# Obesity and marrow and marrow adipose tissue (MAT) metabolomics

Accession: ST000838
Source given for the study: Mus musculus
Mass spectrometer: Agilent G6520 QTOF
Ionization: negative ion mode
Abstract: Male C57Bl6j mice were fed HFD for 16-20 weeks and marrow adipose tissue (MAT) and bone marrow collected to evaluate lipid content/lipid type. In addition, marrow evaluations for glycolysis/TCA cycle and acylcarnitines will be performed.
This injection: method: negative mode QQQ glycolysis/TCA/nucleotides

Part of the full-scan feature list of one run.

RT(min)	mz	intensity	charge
20.44	293.891	1.1e3	-
20.46	372.973	3.9e3	1
20.46	258.922	2.8e3	1
20.47	191.020	3.5e4	1
20.47	111.009	4.2e3	-
20.47	294.995	2.0e3	-
20.47	301.016	1.7e3	-
20.47	129.021	9.5e2	-
20.47	411.082	9.2e2	-
20.49	197.041	2.9e4	-
20.49	116.026	3.2e3	-
20.49	378.993	3.1e3	-
20.49	407.282	1.4e3	-
20.49	530.322	1.2e3	-
20.52	59.014	1.9e3	-
20.56	257.928	9.6e2	-
20.57	196.978	1.6e3	-
20.59	312.910	1.7e3	-
20.61	170.833	1.1e3	-
20.69	59.015	1.5e3	-
20.75	249.976	1.1e3	-
20.85	59.015	2.8e3	-
21.00	197.808	1.3e3	-
21.00	337.901	1.1e3	-
21.00	397.866	9.6e2	-
21.00	515.284	9.6e2	-
21.02	370.870	2.7e3	-
21.04	207.069	1.7e3	-
21.04	433.297	1.6e3	-
21.04	444.242	1.1e3	-
21.05	312.906	2.3e3	-
21.05	365.890	1.1e3	-
21.25	294.889	1.1e3	-
21.27	247.042	1.8e3	-
21.27	488.285	1.6e3	-
21.27	337.899	1.2e3	-
21.27	474.847	1.1e3	-
21.27	501.266	9.6e2	-
21.27	530.325	9.3e2	-
21.29	504.297	9.9e2	-
21.34	59.014	2.1e3	-
21.45	292.893	5.4e3	-
21.45	426.023	1.1e3	-
21.50	287.915	1.9e3	-
21.72	352.859	1.2e3	-
21.75	337.899	1.0e3	-
21.77	474.844	1.0e3	1
21.77	289.908	1.0e3	-
21.77	284.267	9.5e2	-
21.90	343.996	1.1e3	-
21.92	345.009	2.2e3	-
21.93	198.954	1.1e3	-
22.03	209.934	9.8e2	-
22.05	412.826	9.5e2	-
22.18	407.282	1.0e3	-
22.20	197.806	1.2e3	-
22.21	294.890	1.1e3	-
22.21	505.279	9.2e2	-
22.25	311.909	1.0e3	-
22.38	247.041	1.4e3	-
22.45	338.897	9.7e2	-
22.63	268.902	1.0e3	-
22.83	489.279	1.8e3	-
22.91	365.890	1.3e3	-
22.91	501.269	9.3e2	-
22.91	397.866	9.2e2	-
22.93	191.022	1.0e3	-
22.96	59.014	2.6e3	-
23.08	325.019	9.4e2	-
23.13	407.280	1.0e3	-
23.18	59.015	2.9e3	-
23.51	365.888	1.1e3	-
23.62	330.922	9.8e2	-
23.66	255.234	3.1e3	1
23.66	281.250	1.2e3	-
23.66	433.297	1.1e3	-
23.67	335.904	9.8e2	-
23.67	534.811	9.4e2	-
23.67	365.891	9.3e2	-
23.71	268.904	9.3e2	-
23.77	207.070	1.3e3	-
23.89	59.014	6.5e3	-
23.94	325.017	9.6e2	-
23.95	489.283	1.2e3	-
24.05	365.894	9.3e2	-
24.35	312.907	2.4e3	-
24.35	174.956	1.2e3	-
24.35	311.906	1.1e3	-
24.35	337.900	1.1e3	-
24.37	352.859	1.3e3	-
24.37	503.274	9.6e2	-
24.37	488.285	9.6e2	-
24.45	128.036	1.6e3	-
24.45	289.910	9.2e2	-
24.47	294.891	1.1e3	-
24.47	412.825	1.0e3	-
24.55	335.903	1.0e3	-
24.62	59.014	1.9e3	-
24.70	489.279	1.2e3	-
24.70	330.921	1.2e3	-
24.70	207.070	1.1e3	-
24.70	397.864	1.1e3	-
24.77	59.014	3.7e3	-
24.88	291.086	1.1e3	-
25.10	352.860	1.0e3	-
25.13	59.014	2.0e3	-
25.20	173.956	1.1e3	-
25.33	396.866	2.9e3	-
25.33	255.233	2.5e3	-
25.33	283.265	2.3e3	-
25.33	461.269	1.4e3	-
25.33	534.810	1.2e3	-
25.33	128.035	1.2e3	-
25.33	352.858	1.2e3	-
25.33	293.892	1.1e3	-
25.33	489.277	1.0e3	-
25.33	281.248	9.2e2	-
25.33	249.032	9.2e2	-
25.46	337.900	1.3e3	-
25.53	335.904	1.4e3	-
25.61	461.268	1.3e3	-
25.61	174.956	1.2e3	-
25.61	397.865	1.0e3	-
25.66	474.844	1.5e3	-
25.81	311.904	9.6e2	-
26.13	59.014	3.1e3	-
26.13	338.898	9.1e2	-
26.19	365.889	1.1e3	-
26.19	330.921	1.0e3	-
26.19	311.906	1.0e3	-
26.24	257.926	1.1e3	-
26.26	352.862	1.1e3	-
26.36	337.900	1.1e3	-
26.48	59.014	1.9e3	-
26.49	336.900	4.0e3	-
26.52	172.958	1.2e4	-
26.52	258.922	2.7e3	-
26.52	283.265	2.6e3	-
26.52	128.036	1.2e3	-
26.52	352.859	1.1e3	-
26.52	294.891	9.8e2	-
26.54	314.905	9.4e2	-
26.62	59.014	3.0e3	-
26.69	257.925	1.0e3	-
26.77	352.858	9.8e2	-
26.84	173.958	1.5e3	-
26.84	346.881	9.7e2	-
26.86	154.948	4.1e3	1
26.86	501.272	1.0e3	-
26.89	470.258	1.0e3	-
26.94	174.957	1.3e3	-
26.94	490.283	9.2e2	-
27.04	280.984	1.2e3	-
27.06	380.975	1.6e3	-
27.09	160.842	1.5e3	-
27.14	487.285	6.3e3	1
27.14	430.976	1.4e3	-
27.14	330.978	1.3e3	-
27.14	530.322	1.2e3	-
27.14	346.878	1.1e3	-
27.15	503.278	2.3e3	-
27.15	311.906	1.2e3	-
27.15	473.271	1.1e3	-
27.15	513.296	9.9e2	-
27.15	339.035	9.5e2	-
27.17	461.271	5.3e3	1
27.17	380.978	1.9e3	-
27.17	444.243	1.4e3	-
27.17	162.839	1.4e3	-
27.17	529.295	1.2e3	-
27.17	470.258	1.1e3	-
27.17	289.910	1.0e3	-
27.17	504.302	9.8e2	-
27.19	433.297	2.8e3	1
27.19	515.287	1.1e3	-
27.19	176.045	9.6e2	-
27.20	248.974	4.1e4	1
27.20	501.268	1.4e3	-
27.20	227.202	1.2e3	-
27.22	421.228	4.0e3	1
27.22	407.282	2.1e3	-
27.22	517.290	9.3e2	1
27.24	265.149	1.7e3	-
27.24	174.955	1.4e3	-
27.24	490.281	1.1e3	-
27.24	505.284	1.0e3	-
27.24	241.217	9.8e2	-
27.25	198.955	9.8e2	-
27.27	463.269	2.1e3	-
27.27	209.935	1.1e3	-
27.29	504.295	1.0e3	-
27.30	297.155	1.6e3	-
27.30	253.218	1.3e3	-
27.32	293.179	1.2e3	-
27.34	311.170	3.1e3	1
27.37	256.237	2.0e3	-
27.37	281.249	1.7e3	-
27.37	197.808	1.3e3	-
27.39	325.185	2.5e3	1
27.44	59.014	2.3e3	-
27.44	230.986	1.4e3	-
27.45	284.268	1.2e3	-
27.45	289.911	9.9e2	-
27.49	473.271	1.1e3	-
27.60	195.811	1.2e3	-
27.62	168.988	1.1e3	-
27.65	339.034	1.1e3	-
27.69	513.297	9.7e2	-
27.70	59.014	1.4e3	-
27.70	529.292	9.5e2	-
27.74	268.902	1.4e3	-
27.74	501.269	1.0e3	-
27.83	311.171	1.3e3	-
27.90	287.913	2.3e3	-
27.90	501.267	1.0e3	-
27.93	513.294	1.0e3	-
27.95	515.284	9.9e2	-
27.97	289.911	9.6e2	-
28.02	230.988	1.0e3	-
28.12	327.020	9.7e2	-
28.15	230.985	9.1e2	-
28.17	294.891	9.2e2	-
28.18	346.878	1.1e3	-
28.20	365.890	1.3e3	-
28.25	59.014	2.8e3	-
28.27	421.227	1.1e3	-
28.27	289.911	1.0e3	-
28.35	352.858	9.9e2	-
28.37	209.936	1.0e3	-
28.38	290.907	9.2e2	-
28.41	462.268	9.7e2	-
28.41	442.870	9.2e2	-
28.55	345.091	1.0e3	-
28.55	311.170	9.6e2	-
28.63	325.020	2.4e3	1
28.63	174.956	1.1e3	-
28.65	173.958	1.2e3	-
28.66	59.014	1.1e3	-
28.66	462.271	1.0e3	-
28.68	289.909	1.0e3	-
28.75	268.902	1.5e3	-
28.76	470.257	1.0e3	-
29.00	352.859	9.9e2	-
29.01	380.976	9.5e2	-
29.04	488.281	1.0e3	-
29.04	501.269	9.5e2	-
29.06	311.171	1.1e3	-
29.06	59.014	9.4e2	-
29.08	327.019	1.1e3	-
29.21	488.285	1.0e3	-
29.23	396.866	1.8e3	1
29.23	293.892	1.0e3	-
29.24	370.870	1.7e3	-
29.28	335.905	9.5e2	-
29.31	325.185	9.5e2	-
29.48	174.956	9.2e2	-
29.53	488.280	9.8e2	-
29.54	287.912	1.9e3	-
29.64	346.879	1.1e3	-
29.71	59.014	9.4e2	-
29.79	287.913	2.0e3	-
29.81	311.170	1.2e3	-
29.82	284.268	1.4e3	-
29.82	421.228	1.1e3	-
29.86	501.267	9.8e2	-
29.97	268.902	1.1e3	-
30.02	256.238	1.3e3	-
30.07	327.019	9.2e2	-
30.14	197.809	1.0e3	-
30.16	488.284	1.0e3	-
30.26	174.956	9.3e2	-
30.34	311.907	9.5e2	-
30.35	421.227	9.8e2	1
30.44	256.237	1.2e3	-
30.55	249.975	9.9e2	-
30.65	194.905	9.2e2	-
30.89	330.920	9.4e2	-
30.94	249.977	1.0e3	-
31.08	396.864	9.7e2	-
31.13	256.240	1.0e3	-
31.22	396.866	1.1e3	-
31.28	197.808	1.3e3	-
31.35	256.236	1.1e3	-
31.65	249.975	1.3e3	-
32.08	311.906	9.2e2	-
32.13	249.974	1.2e3	-
32.83	249.979	1.2e3	-
33.01	197.808	1.1e3	-
33.07	396.866	9.3e2	-
33.19	487.284	1.2e3	-
33.46	268.902	1.2e3	-
33.60	279.235	9.9e2	-
33.62	284.269	1.1e3	-
33.75	325.020	1.6e3	-
34.65	312.907	1.2e3	-
34.67	487.283	1.0e3	-
34.78	312.909	9.4e2	-
34.81	311.171	9.4e2	-
34.95	249.111	9.6e2	-
